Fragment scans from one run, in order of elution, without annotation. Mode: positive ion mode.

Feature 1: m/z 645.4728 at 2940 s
s, over 30%: m/z 157.1224 171.1380 175.1329 264.2683 276.2685 278.2842 290.2839 309.2784
m, 10 to 30%: m/z 149.0231 227.2005 233.1748 265.2725 277.2718 291.2863 310.2811
w, up to 10%: m/z 159.1381 172.1409 173.0722 176.1364 203.0928 250.2525 251.1852 256.2629 262.2537 264.0649 279.2870 291.2161 304.0995 307.2616 349.2596 362.1383 413.2657 447.2940 505.3329 563.3788 621.4210

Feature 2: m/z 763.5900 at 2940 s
s, over 30%: m/z 227.2005 255.2317
m, 10 to 30%: m/z 228.2040 256.2350
w, up to 10%: m/z 175.1331 199.1693 283.2628 342.2999

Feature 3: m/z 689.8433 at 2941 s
s, over 30%: m/z 149.0234 157.1223 175.1329 184.0733 233.1746
m, 10 to 30%: m/z 167.0340 227.2004 282.2790 291.2159
w, up to 10%: m/z 150.0267 159.1380 171.1380 173.1172 176.1363 234.1780 251.1851 268.2628 278.2838 283.2617 285.0094 299.0624 301.0583 301.1411 307.2632 309.2269 309.2780 355.0692 357.0665 367.2681 393.2975 413.2660 447.2932 505.3323 563.3784 591.5140 679.4621

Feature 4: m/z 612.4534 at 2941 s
s, over 30%: m/z 149.0235 157.1223 175.1329 227.2003 233.1745 285.0093 299.0612 355.0694
m, 10 to 30%: m/z 133.0858 176.1359 239.0944 264.2678 286.0094 287.0067 300.0616 356.0704 357.0678 499.2404 526.1856 537.2070
w, up to 10%: m/z 149.0448 159.1376 167.0553 221.0837 223.0637 225.0427 228.2040 268.9788 278.2837 291.2151 301.0588 344.9743 359.0275 367.2684 418.9938 443.1750

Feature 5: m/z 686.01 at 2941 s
s, over 30%: m/z 149.0234 157.1223 175.1328 233.1746 285.0097 299.0613 355.0687 359.0279
m, 10 to 30%: m/z 167.0339 223.0638 225.0428 356.0695 360.0282 361.0261 590.5116
w, up to 10%: m/z 150.0268 159.1378 176.1361 227.2011 239.0944 255.2314 286.0093 287.0065 291.2170 300.0612 301.0592 307.2622 309.2257 357.0659 418.9921 447.2943 505.3349 563.3760 588.4954 621.4168 679.4604

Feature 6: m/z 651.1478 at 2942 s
s, over 30%: m/z 264.2683
m, 10 to 30%: m/z 175.1329 265.2718 278.2838 279.2874
w, up to 10%: m/z 149.0233 157.1222 227.2005 233.1746 252.2685 255.2316 266.2807 282.2797 362.2354 457.2652 458.2724 538.5201

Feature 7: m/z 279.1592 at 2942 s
s, over 30%: m/z 118.9428 149.0233 179.0001
m, 10 to 30%: m/z 57.0707 136.9532 160.9895
w, up to 10%: m/z 71.0863 72.9378 81.0009 89.9405 90.9482 109.0319 148.9914 150.0266 164.9844 177.0048 180.0025

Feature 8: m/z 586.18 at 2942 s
s, over 30%: m/z 175.1328 227.2003
m, 10 to 30%: m/z 149.0233 157.1223 228.2036 233.1745 257.2473
w, up to 10%: m/z 133.0861 150.0267 158.1259 159.1378 167.0339 171.1380 173.1170 176.1358 191.1428 199.1691 234.1773 251.1844 258.2500 264.0646 271.2629 283.2620 285.2781 291.2155 304.0979 309.2794 310.2811 313.2730 362.1390 413.2651 457.1701

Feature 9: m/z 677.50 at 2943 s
s, over 30%: m/z 157.1223 175.1329 233.1747 278.2841
m, 10 to 30%: m/z 149.0234 173.1327 174.1359 177.1639 184.0733 259.2419 264.2686 268.2633 276.2684 290.2840 393.3000 675.4196
w, up to 10%: m/z 159.1378 173.1173 176.1364 187.1115 227.1999 255.2321 264.0653 279.2882 282.2783 291.2123 307.2637 309.2272 358.2460 362.1380 447.2921 505.3358 511.2578 549.3132 563.3757 621.4211

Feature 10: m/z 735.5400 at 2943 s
s, over 30%: m/z 227.2004 255.2316
m, 10 to 30%: m/z 228.2038 256.2348

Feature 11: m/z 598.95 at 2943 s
s, over 30%: m/z 149.0233 157.1224 175.1329 233.1746
m, 10 to 30%: m/z 159.1382 176.1362 255.2318 271.2628
w, up to 10%: m/z 133.0863 137.1061 148.9977 150.0267 158.1257 167.0339 173.1174 226.2529 227.2000 234.1779 238.2523 251.1844 257.2464 264.0650 291.2157 299.0620 299.2937 309.2266 362.1376 367.2673 389.2504 413.2676 425.3093 447.2933 505.3310 563.3740 579.5502 597.4017

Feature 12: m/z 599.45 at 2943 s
s, over 30%: m/z 149.0233 157.1222 175.1328 233.1746
m, 10 to 30%: m/z 176.1362 255.2312 271.2633
w, up to 10%: m/z 133.0856 135.1170 150.0269 158.1259 159.1376 167.0338 173.1174 191.1631 226.2532 227.1997 234.1777 238.2526 251.1846 256.2357 257.2473 264.0650 291.2157 299.2942 309.2266 362.1384 367.2678 389.2513 413.2648 447.2910 505.3339 527.3629 563.3757 564.3821 597.3969

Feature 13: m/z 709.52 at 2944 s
s, over 30%: m/z 149.0233 157.1223 175.1329 227.2004 233.1745 413.2660
m, 10 to 30%: m/z 176.1362 228.2039 291.2160 299.2580 301.1407 307.2628 313.2731 537.4875 538.4893
w, up to 10%: m/z 150.0268 158.1258 159.1381 162.0759 167.0342 173.1174 184.0733 199.1691 215.1641 234.1778 251.1846 255.2322 264.2678 278.2839 282.2788 300.2607 309.2266 340.3570 367.2677 523.4726 679.4582

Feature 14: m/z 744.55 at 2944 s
s, over 30%: m/z 175.1329 299.0612 359.0280 742.5515
m, 10 to 30%: m/z 157.1223 184.0734 225.0426 227.2001 233.1745 285.0092 300.0614 355.0696 360.0289 413.2660
w, up to 10%: m/z 159.1377 167.0338 167.0555 176.1361 195.0029 223.0630 239.0945 286.0104 301.0595 301.1421 307.2635 313.2732 344.9750 356.0700 357.0662 361.0274 414.2677 418.9938 433.2318 505.3332 741.5497 744.5568

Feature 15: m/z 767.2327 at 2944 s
s, over 30%: m/z 175.1329 227.2005 228.2039 233.1746 255.2317 256.2351
m, 10 to 30%: m/z 167.0340 185.0809 199.1691 229.2066 257.2382 509.4934
w, up to 10%: m/z 159.1380 168.0375 171.1379 173.1174 176.1363 184.0735 234.1780 251.1850 278.2841 283.2630 284.2674 291.2141 299.0617 299.2585 307.2629 309.2283 313.2733 342.2991 349.2575 358.1955 376.3195 413.2655 487.2132 508.5091

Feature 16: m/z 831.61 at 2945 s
s, over 30%: m/z 175.1330 199.1693 233.1748 309.2786 829.5997
m, 10 to 30%: m/z 227.2005 299.0613 307.2631 355.0704 413.2661 441.2982
w, up to 10%: m/z 173.0593 173.1173 176.1362 184.0731 219.1740 225.0429 234.1781 239.0946 285.0096 291.2164 301.1415 359.0282 367.2678 393.2964 414.2720 442.3021 443.2387 447.2894 546.4863 547.4911 621.4184 634.2401 679.4576 737.4996 831.6054

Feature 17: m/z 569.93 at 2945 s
s, over 30%: m/z 149.0234 157.1223 175.1329 227.2005 233.1748 257.2476 309.2787
m, 10 to 30%: m/z 118.0949 133.0861 159.1378 228.2038 278.2838 422.8030
w, up to 10%: m/z 121.1019 123.1172 150.0268 158.1257 163.1329 167.0341 173.1175 176.1364 182.1905 234.1780 251.1855 255.2320 258.2514 264.0641 283.2628 291.2162 309.2269 310.2813 362.1371 413.2668 420.1842 427.8268 537.2707

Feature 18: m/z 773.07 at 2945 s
s, over 30%: m/z 175.1330 233.1747 413.2661
m, 10 to 30%: m/z 176.1363 184.0733 301.1412 307.2621 383.2038 414.2698
w, up to 10%: m/z 167.0338 173.1175 185.1294 215.1640 225.0423 227.2005 231.1590 234.1780 251.1853 255.2322 291.2162 299.0612 309.2269 329.1770 349.2585 356.2110 367.2687 383.3988 384.2080 389.2515 425.3098 447.2927 505.3333 563.3762 621.4188 679.4587 737.4988

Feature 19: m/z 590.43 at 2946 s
s, over 30%: m/z 175.1330 183.0416 233.1744
m, 10 to 30%: m/z 174.0720 176.1362 227.2006 357.3517 362.1385 375.3611 413.2657 414.2686 449.3970 479.2772 573.5355
w, up to 10%: m/z 173.0724 201.0525 202.0931 231.1136 234.1782 238.2526 247.2055 250.2526 251.1852 255.2316 264.0646 264.2678 301.1395 304.0977 309.2271 321.1693 363.1438 367.2678 420.1837 439.3942 563.3745 572.5387

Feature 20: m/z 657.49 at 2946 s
s, over 30%: m/z 157.1223 173.1324 175.1329 227.2004 233.1746 576.4969
m, 10 to 30%: m/z 149.0232 174.1353 176.1365 185.1328 276.2680 291.2160 357.2421 577.5013 578.5059
w, up to 10%: m/z 158.1258 159.1166 159.1383 215.1639 228.2035 234.1777 251.1850 264.2678 299.0603 307.2621 309.2269 349.2587 358.2455 367.2679 389.2516 425.3105 447.2911 464.2370 505.3333 563.3756 621.4146

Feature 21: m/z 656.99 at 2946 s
s, over 30%: m/z 157.1223 173.1324 175.1328 227.2005 233.1745 576.4965
m, 10 to 30%: m/z 149.0232 174.1360 176.1361 357.2423 577.5004 578.5072
w, up to 10%: m/z 159.1380 185.1320 225.0423 228.2034 234.1776 251.1849 255.2099 264.2682 276.2683 288.2682 291.2159 307.2623 309.2274 349.2585 355.0688 358.2448 367.2675 389.2502 425.3105 447.2902 464.2379 505.3319 563.3754 621.4161

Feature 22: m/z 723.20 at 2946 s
s, over 30%: m/z 175.1329 227.2004 228.2038 255.2316 256.2350 313.2732 413.2659
m, 10 to 30%: m/z 157.1223 229.2065 233.1745 257.2377 301.1404 314.2765 414.2690 535.4722
w, up to 10%: m/z 150.0269 155.0104 158.1258 159.1378 167.0338 171.1376 176.1360 184.0735 199.1694 251.1841 278.2837 291.2169 299.2563 307.2633 309.2263 325.2735 367.2680 536.4749 537.4894 538.4919 551.5007

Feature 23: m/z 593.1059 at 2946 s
s, over 30%: m/z 149.0233 157.1223 175.1329 183.0417 233.1744 285.0093
m, 10 to 30%: m/z 133.0859 155.0104 176.1363 223.0635 225.0425 227.2002 239.0945 252.2686 286.0096 299.0610 355.0698 449.4001 491.4033 547.4034 548.4103 550.4768 575.3993 575.5493
w, up to 10%: m/z 127.0159 149.0446 159.1380 167.0338 240.2681 251.1842 268.9785 287.0065 356.0703 418.9954 576.4059 591.3945

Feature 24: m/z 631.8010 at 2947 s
s, over 30%: m/z 149.0233 157.1223 175.1329 233.1745 264.2683 278.2839
m, 10 to 30%: m/z 159.1379 176.1363 227.2006 228.2037 255.2316 279.2875 457.2638
w, up to 10%: m/z 133.0860 150.0268 158.1257 167.0341 173.1173 177.0545 234.1772 251.1844 265.2719 285.0093 287.0080 291.2150 299.0613 301.0595 309.2254 309.2777 355.0692 357.0673 358.0679 362.2349 367.2682 413.2664 447.2905

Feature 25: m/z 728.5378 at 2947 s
s, over 30%: m/z 157.1224 175.1329 233.1746 340.3571 537.4877 538.4913
m, 10 to 30%: m/z 167.0339 176.1365 184.0733 291.2163 307.2632 313.2738 356.2118 357.2101 518.2859 534.2806 539.4941
w, up to 10%: m/z 159.1379 173.1175 195.0033 225.0430 227.2001 251.1847 255.2316 299.0620 299.2577 309.2273 311.2939 359.0275 367.2694 447.2923 505.3367 535.2808 621.4179 674.3141 679.4590

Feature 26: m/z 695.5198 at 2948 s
s, over 30%: m/z 149.0234 157.0860 157.1223 175.1329 184.0734 233.1746 413.2657 523.4721
m, 10 to 30%: m/z 150.0267 167.0340 171.1380 176.1364 185.0769 227.2003 291.2170 299.2575 301.1406 447.2936 511.2603 524.4751 563.3754
w, up to 10%: m/z 159.1378 173.1174 175.0992 234.1780 251.1844 264.2686 307.2631 309.2263 367.2681 389.2531 505.3333 546.4876 549.3134 621.4197 679.4593

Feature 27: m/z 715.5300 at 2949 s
s, over 30%: m/z 175.1329 520.3003 521.3038
m, 10 to 30%: m/z 149.0233 157.1223 184.0734 195.0838 227.2004 233.1748 299.1095 464.2374 504.2691 524.4747 658.3150 659.3181
w, up to 10%: m/z 176.1364 195.0027 275.0194 291.2149 300.1164 301.1256 307.2628 331.0821 439.1402 448.2079 449.2113 462.2226 463.2270 465.2411 505.2726 518.2852 519.2862 522.3018 523.4702 525.4791 660.3164

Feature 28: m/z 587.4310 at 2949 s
s, over 30%: m/z 157.1222 175.1329 227.2004 233.1746
m, 10 to 30%: m/z 149.0233 176.1362 228.2040 264.0657 362.1396 413.2650
w, up to 10%: m/z 133.0860 155.0104 159.1380 171.1379 173.1189 174.0721 183.0415 202.0924 203.0930 231.1154 232.1131 247.0625 249.0629 251.1850 257.2470 277.2170 291.2159 301.1397 304.0975 305.1036 309.2783 420.1850 447.2890 457.1668 505.3316 563.3771

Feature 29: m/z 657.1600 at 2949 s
s, over 30%: m/z 157.1223 173.1324 175.1328 227.2004 233.1747 576.4954
m, 10 to 30%: m/z 149.0233 174.1358 357.2422 577.4991 578.5053
w, up to 10%: m/z 158.1257 159.1379 176.1362 185.1325 195.0835 215.1640 228.2034 234.1772 251.1852 255.2099 264.2679 265.1936 276.2680 291.2164 307.2624 309.2259 358.2438 367.2680 389.2489 413.2633 447.2908 464.2375 505.3323 563.3751 621.4135

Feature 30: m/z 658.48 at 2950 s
s, over 30%: m/z 173.1324 175.1328 278.2838 290.2836
m, 10 to 30%: m/z 149.0235 157.1223 174.1358 227.2006 233.1745 264.2685 276.2684 357.2426 576.4960 577.4991
w, up to 10%: m/z 159.1167 159.1381 176.1361 185.1325 195.0837 228.2040 234.1773 251.1849 264.0650 291.2167 307.2623 309.2266 358.2452 367.2679 413.2642 447.2922 464.2367 505.3349 530.4943 563.3777 578.5100 621.4169

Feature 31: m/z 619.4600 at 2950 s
s, over 30%: m/z 157.1223 175.1329 227.2005 233.1746
m, 10 to 30%: m/z 133.0857 149.0234 264.2682 265.2716
w, up to 10%: m/z 129.0549 133.1011 135.1168 158.1257 159.1376 165.0908 171.1374 173.1174 176.1361 199.1681 215.1635 228.2032 234.1777 235.9756 239.1072 251.1849 255.2321 262.1325 264.0646 283.2620 291.2155 309.2262 367.2680 447.2919 493.8392 495.8313 505.3352 563.3768

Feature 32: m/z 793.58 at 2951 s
s, over 30%: m/z 175.1329 227.2002 233.1745 283.0184 311.2574 313.2733
m, 10 to 30%: m/z 167.0339 176.1361 184.0732 199.1691 239.2371 255.2316 299.0607 299.2577 307.2622 314.2767 413.2655 468.1559 523.4741 534.5250 549.4882 550.4916 762.4268
w, up to 10%: m/z 191.0009 219.2106 225.0421 237.2216 291.2157 309.2783 312.2620 450.1469 451.1549 517.3007 608.3303 732.4229 763.4355

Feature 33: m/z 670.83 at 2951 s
s, over 30%: m/z 149.0234 175.1329 227.2004 233.1746 590.5118 591.5152
m, 10 to 30%: m/z 157.1223 264.2683 285.0089 299.0615 355.0691 359.0277 361.0262 592.5188
w, up to 10%: m/z 159.1380 167.0340 176.1364 223.0630 225.0429 239.2367 251.1855 265.2714 278.2831 279.2866 283.2620 291.2160 307.2627 309.2268 356.0701 360.0279 447.2929 485.1905 505.3325 588.4971 589.4991 621.4144

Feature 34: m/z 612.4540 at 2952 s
s, over 30%: m/z 149.0234 157.1223 175.1329 227.2004 233.1746 264.2684
m, 10 to 30%: m/z 133.0860 239.0948 278.2841 285.0095 299.0616 355.0698 356.0704 357.0679 443.1762 499.2393
w, up to 10%: m/z 159.1381 167.0338 176.1365 225.0426 228.2040 234.1787 264.0645 286.0099 287.0064 291.2155 300.0630 301.0591 304.0977 362.1390 367.2677 389.2497 447.2945 500.2432 505.3324 563.3756

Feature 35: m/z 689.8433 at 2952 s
s, over 30%: m/z 175.1329 184.0734
m, 10 to 30%: m/z 149.0234 157.1224 227.2005 233.1747
w, up to 10%: m/z 150.0269 159.1381 167.0339 173.1173 176.1361 234.1779 251.1855 264.2686 268.2628 278.2840 282.2790 283.2616 291.2160 299.0608 301.1410 307.2625 309.2274 309.2792 357.0677 367.2682 393.2965 413.2658 505.3348 590.5114 591.5147 621.4154

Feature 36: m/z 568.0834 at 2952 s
s, over 30%: m/z 149.0234 157.1224 175.1330 227.2004 238.2529 425.8272
m, 10 to 30%: m/z 133.0859 193.9664 211.9765 224.2371 228.2043 233.1747 239.2559 257.2469 264.2686 265.1791 266.9589 278.2839 279.2865 309.2782 407.8174 422.8039 426.8263 481.8158 490.4988 491.5002
w, up to 10%: m/z 159.1381 167.0337 225.2406 265.9615 457.1670 482.8183 493.2035 519.4972 547.5187 548.5213

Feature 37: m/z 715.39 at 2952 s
s, over 30%: m/z 520.3005 521.3038 715.3800
m, 10 to 30%: m/z 149.0234 175.1329 184.0734 195.0838 227.2005 233.1745 299.1095 464.2373 504.2684 658.3140
w, up to 10%: m/z 157.1224 159.1379 195.0030 285.0936 300.1159 301.1255 307.2632 331.0818 383.0769 439.1400 448.2063 449.2138 462.2229 463.2293 465.2415 505.2740 518.2850 519.2877 522.3032 523.4722 524.4760 659.3175 660.3176

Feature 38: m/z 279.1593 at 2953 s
s, over 30%: m/z 149.0233 179.0001
m, 10 to 30%: m/z 57.0707 118.9428 136.9532 160.9895
w, up to 10%: m/z 71.0863 81.0008 90.9482 109.0319 150.0266 177.0047 180.0025

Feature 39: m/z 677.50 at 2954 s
s, over 30%: m/z 233.1745 278.2840
m, 10 to 30%: m/z 259.2415 264.2682 268.2644 276.2687 279.2869 290.2838 291.2126 309.2280 358.2466 367.2709 393.3009 505.3338 621.4178
w, up to 10%: m/z 187.1117 227.1995 234.1781 251.1847 255.2095 265.2722 282.2789 288.2887 291.2861 307.2622 357.2412 362.1385 447.2909 511.2588 544.5069 545.5087 546.5184 549.3085 563.3761 605.3754 661.5838

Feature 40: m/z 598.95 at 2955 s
s, over 30%: m/z 149.0233 157.1223 175.1329 233.1748
m, 10 to 30%: m/z 133.0862 176.1363 227.2008 255.2312
w, up to 10%: m/z 158.1256 159.1378 167.0336 173.1173 228.2028 234.1780 238.2526 251.1857 256.2345 257.2466 264.0654 271.2622 285.2771 287.0078 291.2156 299.0616 299.2926 300.0629 301.0592 307.2628 309.2270 367.2686 389.2499 413.2659 447.2922 505.3365 563.3718 597.3958

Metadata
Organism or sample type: Theonella swinhoei
MS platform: Q Exactive
Sample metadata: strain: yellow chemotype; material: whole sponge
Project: Theonella swinhoei (yellow chemotype) and Entotheonella enriched cell fractions
MassIVE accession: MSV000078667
